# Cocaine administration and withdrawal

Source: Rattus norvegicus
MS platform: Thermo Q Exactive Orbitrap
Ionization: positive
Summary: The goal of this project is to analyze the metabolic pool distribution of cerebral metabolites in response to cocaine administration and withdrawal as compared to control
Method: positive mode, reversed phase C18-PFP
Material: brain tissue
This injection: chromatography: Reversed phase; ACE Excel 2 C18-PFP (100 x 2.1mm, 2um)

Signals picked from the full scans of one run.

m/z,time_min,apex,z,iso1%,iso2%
869.7,1.14,8.0e4,1,25,-
301.7,1.14,6.1e4,-,-,-
868.6,1.14,4.1e4,-,-,-
372.9,1.14,4.0e4,-,-,-
838.1,1.14,3.6e4,1,76,-
908.3,1.14,2.9e4,1,82,-
196.1,1.14,8.3e4,-,-,-
365.8,1.14,8.0e4,1,24,-
930.9,1.14,3.4e4,1,51,-
261.1,1.15,8.1e4,-,-,-
345.7,1.15,6.0e4,-,-,-
365.1,1.15,3.7e4,-,-,-
333.8,1.15,3.3e4,-,-,-
258.1,1.16,9.4e4,-,-,-
990.2,1.16,8.5e4,-,-,-
250.2,1.16,6.8e4,1,27,-
344.2,1.16,6.0e4,-,-,-
215.2,1.16,5.6e4,-,-,-
415.7,1.16,5.1e4,1,18,-
286.1,1.16,3.5e4,-,-,-
262.2,1.16,2.9e4,-,-,-
678.0,1.16,2.7e4,1,45,-
360.1,1.17,6.1e4,-,-,-
113.2,1.17,6.0e4,-,-,-
167.1,1.17,4.4e4,-,-,-
247.2,1.17,3.5e4,-,-,-
576.8,1.17,3.5e4,-,-,-
80.3,1.18,9.4e4,-,-,-
94.2,1.18,9.1e4,-,-,-
88.2,1.18,5.2e4,-,-,-
105.2,1.18,5.0e4,-,-,-
336.3,1.18,3.2e4,-,-,-
224.1,1.19,5.5e4,-,-,-
164.1,1.19,4.8e4,-,-,-
594.2,1.20,3.0e4,1,42,-
286.4,1.21,7.8e4,-,-,-
576.9,1.22,4.8e4,1,26,-
675.1,1.22,7.0e4,-,-,-
756.7,1.22,6.1e4,-,-,-
675.8,1.22,5.8e4,-,-,-
677.3,1.22,4.0e4,-,-,-
730.2,1.23,7.1e4,1,24,-
238.1,1.23,4.1e4,-,-,-
258.1,1.24,1.1e5,-,-,-
648.8,1.24,5.5e4,-,-,-
144.2,1.24,4.2e4,-,-,-
247.2,1.24,3.3e4,-,-,-
824.2,1.24,3.0e4,1,32,-
837.2,1.25,1.1e5,1,23,-
738.4,1.25,1.1e5,-,-,-
756.0,1.25,8.0e4,-,-,-
765.6,1.25,4.8e4,1,60,-
740.6,1.25,3.6e4,-,-,-
757.3,1.25,3.4e4,-,-,-
846.5,1.25,3.4e4,1,66,-
758.4,1.25,3.2e4,-,-,-
659.4,1.25,2.9e4,-,-,-
346.2,1.26,1.2e5,-,-,-
819.4,1.26,1.1e5,-,-,-
892.3,1.26,4.6e4,1,33,8
432.4,1.26,4.4e4,-,-,-
972.9,1.26,3.6e4,1,85,24
821.4,1.26,9.3e4,-,-,-
918.9,1.26,9.1e4,-,-,-
810.9,1.26,6.1e4,1,73,16
246.3,1.26,3.8e4,-,-,-
324.1,1.26,3.6e4,-,-,-
891.9,1.26,3.5e4,1,44,-
304.2,1.26,3.3e4,-,-,-
990.6,1.27,1.2e5,-,-,-
360.2,1.27,5.5e4,1,33,-
985.5,1.27,4.8e4,-,-,-
904.8,1.27,4.1e4,-,-,-
927.7,1.27,3.1e4,-,-,-
269.1,1.27,2.7e4,-,-,-
478.3,1.28,1.0e5,1,23,-
999.4,1.28,7.9e4,-,-,-
205.2,1.29,5.2e4,-,-,-
358.5,1.29,5.1e4,-,-,-
442.2,1.29,4.5e4,1,34,-
161.5,1.29,6.3e4,-,-,-
177.2,1.29,4.4e4,-,-,-
386.4,1.29,3.3e4,-,-,-
83.0,1.29,2.6e4,-,-,-
464.9,1.30,7.5e4,1,24,5
208.1,1.30,7.0e4,-,-,-
240.3,1.30,7.0e4,-,-,-
290.1,1.30,6.3e4,-,-,-
376.2,1.30,3.4e4,-,-,-
192.3,1.30,3.3e4,-,-,-
239.1,1.30,3.3e4,-,-,-
383.5,1.30,3.2e4,1,28,-
284.7,1.30,3.1e4,-,-,-
253.1,1.30,3.0e4,-,-,-
352.9,1.31,1.1e5,-,-,-
193.1,1.31,7.9e4,-,-,-
369.7,1.31,6.3e4,-,-,-
348.1,1.31,5.3e4,-,-,-
576.3,1.31,4.4e4,1,28,-
464.3,1.31,2.9e4,-,-,-
96.0,1.31,9.8e4,-,-,-
368.9,1.31,6.4e4,-,-,-
148.1,1.31,6.3e4,-,-,-
255.2,1.31,3.0e4,-,-,-
271.7,1.31,2.8e4,-,-,-
213.0,1.32,2.8e4,-,-,-
157.2,1.33,4.3e4,-,-,-
385.2,1.33,4.1e4,-,-,-
276.2,1.33,3.8e4,-,-,-
382.4,1.33,3.7e4,-,-,-
189.2,1.33,3.3e4,-,-,-
401.4,1.33,2.7e4,-,-,-
268.1,1.33,1.2e5,-,-,-
428.9,1.33,1.2e5,-,-,-
425.0,1.33,8.2e4,-,-,-
488.0,1.33,7.8e4,-,-,-
261.9,1.33,5.8e4,-,-,-
917.5,1.33,4.6e4,-,-,-
365.9,1.33,3.7e4,-,-,-
190.1,1.34,1.1e5,-,-,-
269.2,1.34,4.3e4,-,-,-
362.1,1.34,3.8e4,-,-,-
330.0,1.34,3.1e4,-,-,-
165.2,1.35,5.7e4,-,-,-
605.7,1.35,5.3e4,-,-,-
273.5,1.35,4.9e4,-,-,-
370.3,1.35,4.0e4,-,-,-
299.2,1.35,3.2e4,-,-,-
206.2,1.36,5.6e4,-,-,-
606.2,1.36,4.5e4,-,-,-
567.6,1.36,2.9e4,1,28,-
278.1,1.36,8.0e4,1,29,-
400.0,1.36,5.4e4,-,-,-
203.1,1.36,3.6e4,-,-,-
376.8,1.36,2.7e4,-,-,-
361.1,1.37,1.0e5,-,-,-
255.2,1.37,4.5e4,-,-,-
235.0,1.37,4.1e4,-,-,-
221.0,1.38,5.8e4,-,-,-
383.1,1.38,1.2e5,1,26,-
439.9,1.38,6.7e4,-,-,-
353.9,1.38,4.2e4,-,-,-
530.2,1.38,3.4e4,1,34,-
549.2,1.38,3.0e4,1,39,-
253.2,1.38,2.8e4,-,-,-
180.2,1.39,8.5e4,-,-,-
258.1,1.39,7.7e4,-,-,-
101.2,1.39,5.1e4,-,-,-
483.4,1.39,4.4e4,-,-,-
236.1,1.39,4.2e4,-,-,-
159.1,1.39,4.2e4,-,-,-
217.1,1.39,3.6e4,-,-,-
408.1,1.39,3.4e4,-,-,-
141.2,1.39,3.3e4,-,-,-
402.1,1.39,3.1e4,1,36,-
149.1,1.39,3.0e4,-,-,-
364.8,1.40,8.9e4,-,-,-
198.1,1.40,8.4e4,-,-,-
226.2,1.40,5.2e4,-,-,-
218.1,1.40,4.8e4,-,-,-
310.9,1.40,4.4e4,-,-,-
287.3,1.40,2.7e4,-,-,-
485.8,1.40,4.3e4,1,15,-
311.0,1.40,4.3e4,-,-,-
444.0,1.40,4.1e4,-,-,-
385.3,1.40,3.6e4,-,-,-
459.1,1.40,2.7e4,1,32,-
388.1,1.40,2.6e4,-,-,-
230.2,1.41,8.3e4,-,-,-
357.1,1.41,8.1e4,1,23,-
260.2,1.41,6.6e4,-,-,-
95.4,1.41,4.6e4,-,-,-
333.2,1.41,3.2e4,-,-,-
397.1,1.42,3.4e4,-,-,-
240.5,1.42,2.7e4,-,-,-
259.2,1.42,8.0e4,-,-,-
208.1,1.42,4.9e4,-,-,-
201.1,1.42,3.0e4,-,-,-
210.0,1.42,3.0e4,-,-,-
339.2,1.42,2.8e4,-,-,-
168.3,1.43,7.5e4,-,-,-
195.0,1.43,4.9e4,-,-,-
190.1,1.43,3.6e4,-,-,-
219.1,1.43,3.4e4,-,-,-
209.2,1.43,2.8e4,-,-,-
211.0,1.44,5.5e4,-,-,-
359.9,1.44,4.2e4,-,-,-
336.6,1.44,3.3e4,-,-,-
176.2,1.45,4.9e4,-,-,-
368.6,1.45,3.6e4,-,-,-
423.9,1.45,1.1e5,1,12,10
406.8,1.46,1.1e5,-,-,-
299.8,1.46,8.0e4,1,28,22
455.2,1.46,6.4e4,-,-,-
446.1,1.46,5.2e4,-,-,-
511.7,1.46,5.2e4,1,21,12
280.1,1.46,4.8e4,-,-,-
519.1,1.46,3.4e4,1,21,23
359.2,1.46,3.0e4,-,-,-
251.1,1.46,2.8e4,-,-,-
